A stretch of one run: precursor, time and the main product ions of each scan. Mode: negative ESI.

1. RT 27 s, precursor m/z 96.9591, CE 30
78.9579:10 79.9562:5 96.9591:100

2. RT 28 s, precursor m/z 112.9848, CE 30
68.9946:100 112.9850:4

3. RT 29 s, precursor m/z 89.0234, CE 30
51.4990:3 53.1734:2 59.4850:3 61.8544:3 63.6703:3 64.5649:3 66.0939:3 81.0086:3 81.2643:3 81.5290:3 84.4607:3 89.0233:100

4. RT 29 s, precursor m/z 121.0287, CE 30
50.8930:2 52.7111:2 70.1614:2 77.9616:2 78.5323:2 79.6294:2 82.2952:2 92.6269:3 92.8528:2 95.6394:2 100.7557:2 121.0287:100

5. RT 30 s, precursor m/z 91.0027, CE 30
50.6484:64 64.4694:100 68.4768:69

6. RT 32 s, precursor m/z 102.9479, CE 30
50.3930:29 53.1096:29 56.2819:31 58.9565:36 59.8008:33 87.9242:100 92.6268:51

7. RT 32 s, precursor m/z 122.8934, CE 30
78.9970:67 87.9241:24 94.9921:25 95.0129:17 104.0915:10 122.8933:100

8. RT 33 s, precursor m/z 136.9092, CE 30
92.9189:100 93.0335:25 93.9189:5 118.8836:5

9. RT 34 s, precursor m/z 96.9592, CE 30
78.9580:10 79.9563:5 96.9591:100

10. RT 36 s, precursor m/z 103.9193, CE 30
55.9207:2 72.9088:2 87.9243:2 103.9193:100

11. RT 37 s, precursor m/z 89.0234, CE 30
53.8673:3 53.9483:3 54.5175:3 56.5965:3 65.9984:3 66.1954:3 89.0233:100

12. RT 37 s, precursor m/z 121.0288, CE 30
52.9350:2 93.0332:3 102.9649:3 121.0286:100

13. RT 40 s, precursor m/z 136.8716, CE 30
92.9192:100 93.0336:23 136.8717:50

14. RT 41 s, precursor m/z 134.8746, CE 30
54.9096:22 90.9969:43 103.9196:34 134.8749:100

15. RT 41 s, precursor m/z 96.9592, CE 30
78.9579:10 79.9563:5 96.9591:100

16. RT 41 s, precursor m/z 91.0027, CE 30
55.6016:80 61.9254:73 82.3526:98 83.9550:100

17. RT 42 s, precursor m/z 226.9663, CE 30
70.9978:8 86.9929:11 102.9878:13 114.9879:45 130.9830:100 131.9842:4 158.9782:67 159.9794:5

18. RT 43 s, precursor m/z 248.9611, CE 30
112.9847:100

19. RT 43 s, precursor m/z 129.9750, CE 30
61.9871:100

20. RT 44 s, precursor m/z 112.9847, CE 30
60.0118:19 68.9945:42 84.8744:23 84.9896:100

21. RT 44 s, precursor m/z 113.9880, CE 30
52.2035:34 53.1287:40 58.8191:36 71.0490:100 76.7781:44 80.3918:59 88.8111:39 92.6277:79 101.8546:50

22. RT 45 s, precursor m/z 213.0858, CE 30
145.0978:100 164.8976:3

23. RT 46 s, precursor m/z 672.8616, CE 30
112.9847:100 180.9730:9 248.9611:9 316.9506:5

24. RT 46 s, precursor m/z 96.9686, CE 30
78.9580:100 96.9687:12

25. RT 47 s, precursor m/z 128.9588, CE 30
61.9872:100 62.2633:3 88.4659:4

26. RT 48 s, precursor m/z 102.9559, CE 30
54.9406:34 56.8959:38 72.0077:42 74.0235:100 74.9607:85 86.9673:52

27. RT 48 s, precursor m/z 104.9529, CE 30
72.0078:72 73.0111:10 74.0236:100 76.9580:20

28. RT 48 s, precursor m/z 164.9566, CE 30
75.0074:4 78.9580:35 96.9687:100 136.9314:4

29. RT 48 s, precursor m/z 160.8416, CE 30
160.8142:1 160.8417:100 160.8699:1

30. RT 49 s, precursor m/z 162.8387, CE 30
76.9216:1 162.8388:100

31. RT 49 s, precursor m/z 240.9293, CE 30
78.9579:51 92.9271:69 94.9242:55 96.9688:36 124.0067:42 164.9072:17 168.0278:100

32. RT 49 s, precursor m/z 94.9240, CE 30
55.3513:2 58.4784:2 60.2950:2 75.5672:2 94.9241:100

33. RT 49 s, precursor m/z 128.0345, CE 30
79.0251:3 85.0286:3 112.0316:3 128.0346:100

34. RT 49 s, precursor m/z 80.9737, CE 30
54.9720:100 56.2003:98

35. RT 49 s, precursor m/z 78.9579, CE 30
62.9629:1 78.9580:100

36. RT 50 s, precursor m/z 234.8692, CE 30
92.9270:100 96.9686:3 164.9042:4

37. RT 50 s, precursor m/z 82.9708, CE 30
58.5586:74 63.7121:79 64.1684:100 72.5479:92 75.9447:100

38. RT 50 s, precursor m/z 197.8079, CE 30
160.8417:37 162.8387:100 197.8081:42

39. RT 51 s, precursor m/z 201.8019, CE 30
164.8358:100 166.8329:31 201.8022:44

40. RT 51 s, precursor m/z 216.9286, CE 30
78.9579:53 96.9213:9 96.9686:100 198.9186:5

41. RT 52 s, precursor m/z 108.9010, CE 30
50.8234:9 54.5495:9 92.6266:18 94.5747:12 108.9012:100

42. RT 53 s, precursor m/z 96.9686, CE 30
78.9580:100 96.9686:13

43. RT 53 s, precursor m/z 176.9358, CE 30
78.9580:100 141.8674:8 158.9250:23 176.9358:17

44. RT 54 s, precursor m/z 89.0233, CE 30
71.0126:3 87.0076:3 89.0234:100

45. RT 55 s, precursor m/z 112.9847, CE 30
68.9946:100 112.9848:4

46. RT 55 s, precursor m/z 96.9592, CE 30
78.9579:100 96.9592:7

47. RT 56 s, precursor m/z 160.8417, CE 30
160.8418:100

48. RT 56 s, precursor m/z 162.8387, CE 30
110.8659:1 162.8388:100

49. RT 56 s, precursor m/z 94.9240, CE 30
94.9241:100

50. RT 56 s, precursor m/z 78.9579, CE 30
62.9629:1 78.9580:100

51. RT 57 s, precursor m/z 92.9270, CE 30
54.0844:2 69.0096:2 85.0101:2 86.0357:2 92.9270:100

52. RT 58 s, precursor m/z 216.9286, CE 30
78.9580:50 96.9212:4 96.9592:43 96.9687:100 198.9188:5

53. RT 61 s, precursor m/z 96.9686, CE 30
78.9579:100 96.9687:13

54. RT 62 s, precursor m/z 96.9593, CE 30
78.9579:100 96.9592:30

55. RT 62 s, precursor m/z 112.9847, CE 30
68.9946:100 112.9850:4

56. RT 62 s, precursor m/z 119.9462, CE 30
61.9872:100

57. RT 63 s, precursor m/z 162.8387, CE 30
88.9595:1 162.8388:100

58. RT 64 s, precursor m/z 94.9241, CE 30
67.0289:1 79.9563:3 92.9501:2 94.9241:100

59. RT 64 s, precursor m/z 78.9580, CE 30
78.9579:100

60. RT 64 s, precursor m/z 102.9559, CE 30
59.0126:94 66.5308:100 68.5484:93 69.3863:88 87.7877:96

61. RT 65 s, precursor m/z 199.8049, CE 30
162.8388:100 164.8359:83 199.8052:55

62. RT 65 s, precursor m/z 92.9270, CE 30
50.8282:1 60.5068:2 92.9270:100

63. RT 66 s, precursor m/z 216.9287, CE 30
78.9579:56 96.9213:7 96.9592:61 96.9687:100 127.8693:8 154.8981:6 159.8600:5

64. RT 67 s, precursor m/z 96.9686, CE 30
78.9580:100 96.9687:12

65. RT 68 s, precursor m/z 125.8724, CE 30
114.9543:53 122.8935:49 125.8726:100

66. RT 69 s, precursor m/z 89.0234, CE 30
53.0106:2 57.0058:2 64.0831:2 71.0125:4 89.0234:100

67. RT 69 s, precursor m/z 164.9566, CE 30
78.9580:38 96.9594:26 96.9686:100 108.9365:6 127.8693:8 136.9317:50

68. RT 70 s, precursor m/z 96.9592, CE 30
78.9579:100 96.9592:29

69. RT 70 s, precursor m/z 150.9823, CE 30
63.0020:49 92.9270:56 106.9562:6 106.9922:100 122.9512:9 136.0161:38 150.9822:8

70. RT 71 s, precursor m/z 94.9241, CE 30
51.6154:4 51.6831:4 66.1808:5 68.1533:5 80.1456:5 91.3955:5 94.9241:100

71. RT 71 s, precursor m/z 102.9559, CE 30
53.1232:75 57.9022:64 58.5221:59 74.9606:100 92.6270:96

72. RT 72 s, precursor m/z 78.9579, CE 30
78.9579:100

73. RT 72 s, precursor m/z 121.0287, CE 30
55.9511:3 58.9123:3 61.9872:40 67.0708:3 118.9730:3 121.0288:100

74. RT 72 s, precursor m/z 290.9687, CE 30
78.9580:100 96.9589:9 96.9687:68 120.9688:9 128.8776:10 143.1008:8 158.1082:7 158.9256:28 160.8426:10 164.9117:10 174.9806:9 192.9908:8 215.0010:7 219.1067:7 290.9710:26

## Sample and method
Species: Homo sapiens
Mass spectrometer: Thermo Q Exactive Orbitrap
Run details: time: 24 h; treatment: normoxia (control); material: cultured cells; method: negative mode, reversed phase; strain: T24 bladder cancer cell line; chromatography: Reversed phase; Acquity UPLC HSS T3 (150 x 2.1mm,1.8um)
Study: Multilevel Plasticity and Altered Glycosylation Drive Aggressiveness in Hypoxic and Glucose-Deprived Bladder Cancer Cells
